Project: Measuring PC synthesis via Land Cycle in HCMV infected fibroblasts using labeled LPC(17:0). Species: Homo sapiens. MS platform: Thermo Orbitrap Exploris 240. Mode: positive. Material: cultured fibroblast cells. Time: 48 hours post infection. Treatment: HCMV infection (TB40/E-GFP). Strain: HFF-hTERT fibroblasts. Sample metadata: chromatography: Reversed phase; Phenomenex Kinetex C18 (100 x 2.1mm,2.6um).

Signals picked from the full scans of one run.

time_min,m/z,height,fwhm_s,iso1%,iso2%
6.48,738.5647,2.1e5,6,38,-
6.48,888.5033,9.9e4,6,-,-
6.48,421.3652,6.7e4,4,-,-
6.48,806.5548,6.4e4,16,-,-
6.48,563.4124,5.2e4,4,-,-
6.49,723.5409,6.8e5,9,47,13
6.49,399.1779,4.6e5,108,-,-
6.49,437.3600,3.2e5,4,35,-
6.49,876.6684,1.9e5,7,55,-
6.49,768.4763,1.6e5,8,-,-
6.49,881.4820,7.2e4,6,-,-
6.49,807.5561,6.4e4,7,-,-
6.50,819.5124,6.5e5,7,49,-
6.50,734.4967,3.4e5,14,49,-
6.50,415.3783,1.9e5,4,-,-
6.50,502.3526,1.8e5,22,-,-
6.50,397.3677,1.7e5,4,-,-
6.50,813.4971,1.5e5,6,47,-
6.50,791.5293,1.2e5,8,-,-
6.50,524.4673,1.1e5,5,-,-
6.50,736.5490,8.3e4,14,-,-
6.50,432.4047,8.1e4,4,-,-
6.50,863.5195,6.5e4,5,-,-
6.50,762.4588,6.3e4,9,-,-
6.50,462.1463,6.0e4,8,-,-
6.51,366.3731,5.5e5,6,36,-
6.51,757.5374,3.7e5,9,-,-
6.51,760.5849,2.5e5,16,-,-
6.51,554.5143,2.3e5,5,42,-
6.51,708.5546,2.1e5,6,50,-
6.51,887.4995,1.5e5,8,-,-
6.51,886.6498,1.4e5,4,-,-
6.51,959.7509,1.2e5,4,-,-
6.51,846.5323,8.6e4,21,-,-
6.51,863.5551,6.0e4,6,-,-
6.51,451.3615,5.7e4,8,-,-
6.51,538.1627,5.7e4,13,-,-
6.52,1026.6932,5.2e5,4,48,18
6.52,928.5899,4.5e5,5,50,21
6.52,866.5747,2.5e5,6,52,-
6.52,551.5033,2.3e5,4,30,-
6.52,828.5599,2.1e5,3,-,-
6.52,871.5305,1.4e5,8,69,-
6.52,811.5324,1.4e5,8,-,-
6.52,812.5384,1.3e5,5,39,-
6.52,640.5871,1.2e5,7,58,-
6.52,568.4572,1.1e5,4,-,-
6.52,757.4825,7.3e4,10,-,-
6.52,782.5368,7.1e4,6,-,-
6.52,785.5120,6.8e4,6,-,-
6.52,867.5112,6.3e4,4,-,-
6.53,662.4760,4.6e5,6,38,-
6.53,1048.6747,3.8e5,4,57,26
6.53,933.5474,2.7e5,6,40,-
6.53,833.5144,1.6e5,6,-,-
6.53,589.5189,1.5e5,7,50,-
6.53,684.4575,1.5e5,6,-,-
6.53,849.5493,1.2e5,8,-,-
6.53,912.5680,9.6e4,3,-,-
6.53,914.5754,8.0e4,5,-,-
6.53,274.2741,8.0e4,20,-,-
6.53,893.5119,7.2e4,4,-,-
6.53,955.5283,6.3e4,6,-,-
6.53,919.5277,6.0e4,4,-,-
6.53,1043.7202,5.8e4,3,-,-
6.54,885.6463,2.1e5,4,-,-
6.54,699.5406,1.5e5,7,54,-
6.54,492.4265,8.4e4,33,-,-
6.54,770.5324,6.9e4,16,-,-
6.55,240.2685,6.7e5,4,19,-
6.55,801.5528,4.0e5,4,60,18
6.55,824.5795,1.1e5,11,-,-
6.55,830.4941,1.1e5,15,-,-
6.55,952.5932,8.6e4,5,-,-
6.55,521.3664,6.8e4,20,-,-
6.55,874.5530,6.6e4,3,-,-
6.56,802.5951,4.2e5,13,47,-
6.56,890.5754,3.8e5,5,43,-
6.56,655.6348,3.4e5,10,51,-
6.56,895.5306,1.8e5,6,68,-
6.56,844.6141,1.3e5,4,37,-
6.56,750.5043,1.1e5,8,-,-
6.56,963.7459,1.0e5,3,58,-
6.56,711.5875,9.6e4,4,-,-
6.56,520.5085,9.3e4,3,-,-
6.56,799.5671,5.6e4,5,-,-
6.56,405.2101,5.2e4,9,-,-
6.57,463.3781,3.6e5,5,-,-
6.57,794.4921,3.6e5,9,-,-
6.57,758.5415,2.1e5,9,-,-
6.57,924.2700,2.1e5,4,-,-
6.57,925.2696,2.1e5,3,80,43
6.57,445.3678,2.0e5,6,-,-
6.57,490.4620,1.4e5,3,-,-
6.57,1038.6935,1.4e5,5,84,-
6.57,613.5190,1.4e5,8,-,-
6.57,431.3519,1.2e5,4,-,-
6.57,811.4822,1.2e5,9,-,-
6.57,489.4153,9.7e4,24,-,-
6.57,650.5115,9.0e4,7,-,-
6.57,741.5261,7.9e4,9,-,-
6.57,843.5944,7.5e4,11,-,-
6.57,480.4047,7.4e4,6,-,-
6.57,503.3561,7.1e4,3,-,-
6.57,856.5070,5.6e4,7,-,-
6.58,711.5409,6.7e5,6,44,-
6.58,741.5514,4.0e5,6,31,-
6.58,1255.7896,1.7e5,4,72,-
6.58,1060.6751,1.4e5,3,37,-
6.58,400.1813,1.3e5,42,-,-
6.58,915.7242,1.3e5,4,63,-
6.58,873.5482,1.0e5,7,-,-
6.58,764.5785,1.0e5,8,-,-
6.58,784.4633,9.8e4,9,76,-
6.58,641.6187,8.1e4,17,-,-
6.58,788.5795,6.8e4,22,-,-
6.59,576.4957,2.9e5,8,-,-
6.59,1277.7711,1.9e5,5,70,-
6.59,708.5342,1.5e5,8,-,-
6.59,427.1725,8.9e4,62,-,-
6.59,783.4975,8.3e4,16,-,-
6.59,580.5298,7.6e4,9,-,-
6.59,742.4780,7.1e4,6,-,-
6.59,739.5281,7.0e4,9,-,-
6.59,531.2716,6.4e4,7,-,-
6.59,699.6607,5.1e4,4,-,-
6.60,795.4948,1.6e5,11,-,-
6.60,949.5014,1.1e5,4,75,-
6.60,278.2453,7.3e4,9,-,-
6.60,371.1016,6.4e4,5,-,-
6.61,823.5458,2.7e5,8,61,-
6.61,760.5129,2.7e5,16,61,-
6.61,698.2550,1.8e5,84,-,-
6.61,365.3052,8.2e4,6,-,-
6.61,738.6247,8.0e4,5,-,-
6.61,751.5080,6.2e4,6,-,-
6.61,1017.4902,5.8e4,5,-,-
6.62,707.5314,6.7e5,9,-,-
6.62,601.5192,5.1e5,6,44,-
6.62,548.5035,4.6e5,4,36,-
6.62,818.5905,4.0e5,8,44,-
6.62,469.3651,2.1e5,4,42,-
6.62,938.6687,1.8e5,6,61,-
6.62,875.4976,1.6e5,4,-,-
6.62,842.5895,1.0e5,13,-,-
6.62,788.4751,9.1e4,8,-,-
6.62,943.4834,9.0e4,6,-,-
6.62,696.4760,8.7e4,4,-,-
6.62,780.5730,7.4e4,5,-,-
6.62,1281.7812,7.0e4,5,-,-
6.63,881.5127,6.3e5,6,45,-
6.63,734.5700,2.5e5,11,47,-
6.63,528.4063,1.4e5,8,46,-
6.63,1259.7974,1.2e5,9,70,-
6.63,758.4730,9.0e4,4,-,-
6.63,656.5823,8.7e4,14,-,-
6.63,517.4466,8.0e4,38,-,-
6.63,784.5497,6.7e4,16,-,-
6.63,1456.9073,6.4e4,4,-,-
6.63,822.5637,6.2e4,19,-,-
6.63,786.5634,5.9e4,4,-,-
6.63,1011.4700,5.8e4,4,-,-
6.64,736.4907,3.2e5,4,41,-
6.64,916.5907,1.5e5,6,65,-
6.64,1438.8794,1.2e5,5,-,-
6.64,782.5320,5.9e4,4,-,-
6.65,688.4913,6.5e5,7,42,-
6.65,441.2248,3.0e5,70,39,-
6.65,732.4544,1.1e5,5,-,-
6.65,650.5356,9.2e4,4,-,-
6.65,469.3288,6.0e4,7,-,-
6.66,738.5486,4.8e5,4,51,-
6.66,716.5643,3.2e5,4,42,-
6.66,1209.7824,3.1e5,4,75,35
6.66,266.2842,2.7e5,3,-,-
6.66,512.5035,2.5e5,6,42,-
6.66,710.4734,2.0e5,6,55,-
6.66,1231.7655,2.0e5,4,85,-
6.66,698.5568,1.9e5,4,44,-
6.66,782.4940,1.7e5,13,-,-
6.66,871.6975,1.2e5,4,-,-
6.66,921.5469,9.6e4,5,-,-
6.67,712.4916,2.6e5,5,48,-
6.67,734.4727,9.5e4,4,-,-
6.69,766.5363,3.0e5,11,58,-
6.69,999.5164,1.0e5,3,-,-
6.69,790.2476,9.8e4,3,-,-
6.69,592.4637,5.6e4,4,-,-
6.70,342.9972,2.3e5,6,-,-
6.70,886.6230,1.4e5,3,-,-
6.70,835.5324,7.0e4,5,-,-
6.71,401.0755,4.8e5,5,35,-
6.71,433.0822,2.5e5,5,-,-
6.71,489.1461,2.4e5,5,-,-
6.71,864.6405,2.3e5,4,51,-
6.71,901.5142,2.2e5,6,54,-
6.71,227.0222,1.8e5,4,-,-
6.71,437.2728,1.5e5,8,-,-
6.71,568.3631,1.5e5,13,-,-
6.71,722.5681,1.5e5,4,-,-
6.71,299.0617,1.4e5,6,-,-
6.71,764.5198,1.1e5,7,-,-
6.71,893.5944,7.8e4,8,-,-
6.71,377.1959,6.5e4,9,-,-
6.72,1235.7982,7.1e5,6,85,27
6.72,357.0128,5.0e5,4,-,-
6.72,715.5746,4.2e5,9,-,-
6.72,466.1405,4.0e5,4,-,-
6.72,1257.7807,3.7e5,4,67,-
6.72,225.0429,2.9e5,5,-,-
6.72,638.6557,2.6e5,5,-,-
6.72,447.0991,2.2e5,4,-,-
6.72,695.5320,2.0e5,8,-,-
6.72,324.9864,2.0e5,4,-,-
6.72,520.3632,1.9e5,27,-,-
6.72,550.5194,1.7e5,3,-,-
6.72,591.4594,1.7e5,6,-,-
6.72,748.5123,1.5e5,11,-,-
6.72,562.4100,1.4e5,18,-,-
6.72,969.4989,1.3e5,4,-,-
6.72,828.6105,1.1e5,4,-,-
6.72,357.0492,1.0e5,3,-,-
6.72,774.5316,1.0e5,5,-,-
6.72,676.5269,9.4e4,5,-,-
6.72,461.1148,8.9e4,4,-,-
6.72,313.2741,8.5e4,3,-,-
6.72,790.5941,7.9e4,4,-,-
6.73,766.5625,6.0e5,5,42,-
6.73,771.5152,5.4e5,4,48,-
6.73,964.6848,3.6e5,6,66,-
6.73,371.0649,3.0e5,4,-,-
6.73,404.2068,2.2e5,21,-,-
6.73,878.6492,2.1e5,4,-,-
6.73,975.5160,1.6e5,4,47,-
6.73,834.2393,1.5e5,3,-,-
6.73,793.4973,1.2e5,3,-,-
6.74,721.5853,6.5e5,6,53,-
6.74,632.5283,6.3e5,3,37,-
6.74,933.5458,5.8e5,6,64,-
6.74,750.5641,5.0e5,8,49,21
6.74,820.5080,2.5e5,8,-,-
6.74,447.3466,2.4e5,11,28,-
6.74,466.2586,1.6e5,10,-,-
6.74,548.4672,1.4e5,4,-,-
6.74,479.3197,1.3e5,2,-,-
6.75,762.5043,3.6e5,6,-,-
6.75,721.4609,2.2e5,3,-,-
6.75,553.3895,1.7e5,3,-,-
6.75,449.1144,1.5e5,5,-,-
6.76,651.5346,2.6e5,5,-,-
6.76,784.5837,1.5e5,4,-,-
6.76,1818.0760,1.2e5,3,-,-
6.77,691.5743,6.7e5,5,57,-
6.77,988.6853,6.4e5,4,-,-
6.77,828.5436,4.0e5,7,138,-
6.77,371.3064,1.5e5,9,-,-
6.78,787.5272,5.9e5,9,52,-
6.78,1613.1157,3.8e5,4,-,-
6.78,1180.8301,3.4e5,6,-,-
6.78,665.5292,2.8e5,5,-,-
6.78,925.5141,2.3e5,10,-,-
6.78,1177.3185,2.3e5,4,-,-
6.78,513.4150,2.0e5,8,-,-
6.79,794.5467,6.6e5,7,40,-
6.79,624.2355,2.5e5,4,-,-
6.79,661.5292,2.2e5,4,-,-
6.80,1406.1434,5.9e5,4,75,-
6.80,1052.7093,5.5e5,4,80,-
6.80,723.0488,5.2e5,6,-,-
6.80,757.0424,4.6e5,6,-,-
6.80,612.1822,3.2e5,16,-,-
6.80,786.5255,2.9e5,12,-,-
6.80,794.5908,2.9e5,6,-,-
6.80,989.6880,2.9e5,6,-,-
6.80,861.5339,2.7e5,9,-,-
6.80,1076.8433,2.6e5,4,143,-
6.80,771.6191,2.4e5,5,-,-
6.80,551.3708,1.8e5,11,-,-
6.80,1429.1315,1.6e5,5,-,-
6.81,664.5273,7.1e5,6,-,-
6.81,801.6918,7.0e5,4,-,-
6.81,1074.6916,4.2e5,4,-,-
6.81,573.4919,3.9e5,9,-,-
6.81,341.2687,3.1e5,8,-,-
6.81,743.5858,3.0e5,7,-,-
6.81,825.5354,2.7e5,6,-,-
6.81,809.5122,2.6e5,11,-,-
6.81,698.2554,2.6e5,11,-,-
6.81,552.4979,2.2e5,5,-,-
6.81,460.3060,1.8e5,6,-,-
6.81,395.2258,1.4e5,9,-,-
6.82,918.6064,3.8e5,4,43,-
6.82,520.5085,3.7e5,4,-,-
6.82,868.5900,3.6e5,7,58,-
6.82,783.5139,2.6e5,7,-,-
6.82,790.5367,2.4e5,4,-,-
6.82,715.0669,2.0e5,4,-,-
6.83,892.5913,5.3e5,6,70,-
6.83,1283.7968,4.4e5,6,-,-
6.83,876.5686,2.3e5,6,-,-
6.83,687.2015,2.2e5,81,-,-
6.84,873.5442,2.5e5,4,-,-
6.85,808.5102,3.8e5,18,-,-
6.85,760.2202,3.8e5,121,-,-
6.85,897.5459,3.7e5,5,-,-
6.85,913.5752,3.1e5,8,-,-
6.86,1284.7998,4.4e5,5,-,-
6.86,653.5508,3.7e5,4,-,-
6.86,702.5074,3.7e5,8,-,-
6.86,760.4873,3.5e5,11,-,-
6.86,252.2685,3.2e5,4,-,-
6.86,636.4960,2.8e5,8,-,-
6.86,688.4915,2.6e5,3,-,-
6.86,807.4961,2.1e5,5,-,-
6.86,957.5443,1.9e5,5,-,-
6.86,766.0239,1.8e5,6,-,-
6.86,750.5082,1.8e5,5,-,-
6.86,548.4671,1.5e5,4,-,-
6.87,792.5530,6.2e5,8,-,-
6.87,664.4920,5.8e5,3,26,-
6.87,478.3889,2.6e5,12,-,-
6.87,557.4522,2.5e5,6,-,-
6.87,820.5089,2.3e5,6,-,-
6.87,502.3524,2.2e5,8,-,-
6.87,767.5993,2.0e5,7,-,-
6.87,520.3629,2.0e5,9,-,-
6.87,359.2048,1.7e5,17,-,-
6.87,727.5097,1.5e5,8,-,-
6.87,395.2257,1.2e5,4,-,-
6.88,761.4918,3.2e5,4,-,-
6.88,624.2359,2.2e5,7,-,-
6.88,820.6064,1.9e5,5,-,-
6.88,832.2413,1.6e5,7,-,-
6.90,727.0385,3.9e5,4,59,-
6.90,806.4911,3.6e5,11,-,-
6.90,466.2588,2.3e5,8,-,-
6.90,483.2716,1.4e5,16,-,-
6.90,729.0226,1.4e5,6,-,-
6.90,339.3452,1.2e5,4,-,-
6.92,796.5076,7.1e5,9,52,-
6.92,802.5358,6.4e5,8,56,-
6.92,834.5253,4.0e5,13,-,-
6.92,441.2248,3.8e5,12,-,-
6.92,651.5668,3.5e5,7,41,-
6.92,744.4940,3.0e5,4,-,-
6.92,752.5759,2.3e5,3,-,-
6.92,564.5354,2.3e5,4,-,-
6.92,404.2069,1.9e5,7,-,-
6.92,717.5277,1.9e5,6,71,-
6.92,1282.8437,1.7e5,2,-,-
6.92,814.4982,1.6e5,3,-,-
6.92,840.6099,1.2e5,4,-,-
6.93,1249.8150,5.9e5,4,90,37
6.93,532.4697,5.1e5,4,37,-
6.93,1271.7967,4.1e5,4,69,-
6.93,766.5957,4.0e5,7,-,-
6.93,611.6082,3.6e5,4,38,-
6.93,760.5139,1.6e5,4,-,-
6.94,688.5275,2.0e5,7,-,-
6.94,798.5643,1.7e5,4,-,-
6.94,504.4042,1.7e5,3,-,-
6.94,563.4280,1.6e5,7,-,-
6.94,398.3628,1.2e5,7,-,-
6.95,693.6133,4.7e5,9,71,-
6.95,751.5717,3.9e5,8,-,-
6.95,832.5085,2.9e5,9,-,-
6.95,880.5074,2.7e5,6,-,-
6.95,804.6098,2.2e5,7,-,-
6.95,899.5622,2.1e5,4,-,-
6.95,761.2210,1.9e5,9,-,-
6.95,589.5124,1.4e5,4,-,-
6.95,400.1813,1.4e5,9,-,-
6.96,828.6095,1.9e5,6,-,-
6.96,812.5881,1.6e5,4,-,-
6.96,826.5948,1.4e5,6,-,-
6.97,643.5704,5.1e5,6,-,-
6.98,811.5305,5.3e5,11,-,-
6.98,786.5036,3.9e5,4,-,-
6.98,793.5549,2.0e5,3,-,-
6.99,741.0535,5.6e5,5,-,-
6.99,549.4871,5.4e5,4,-,-
6.99,607.4337,3.8e5,4,-,-
6.99,552.4985,3.2e5,2,-,-
6.99,714.5442,2.9e5,7,-,-
7.00,779.5385,6.6e5,4,-,-
7.00,714.5064,6.4e5,6,-,-
7.00,678.5432,5.7e5,11,-,-
7.00,368.3885,4.9e5,5,-,-
7.00,819.5720,4.8e5,2,-,-
7.00,839.5143,4.2e5,5,-,-
7.00,747.5618,3.0e5,12,-,-
7.00,569.4778,2.8e5,5,-,-
7.01,385.3466,6.4e5,4,-,-
7.01,1422.0548,5.0e5,2,-,-
7.01,742.0280,4.4e5,6,-,-
7.01,818.5690,4.2e5,6,-,-
7.01,894.6059,3.2e5,8,-,-
7.02,1441.8958,7.0e5,4,-,-
7.02,830.5700,5.7e5,12,-,-
7.02,1440.8936,4.4e5,6,-,-
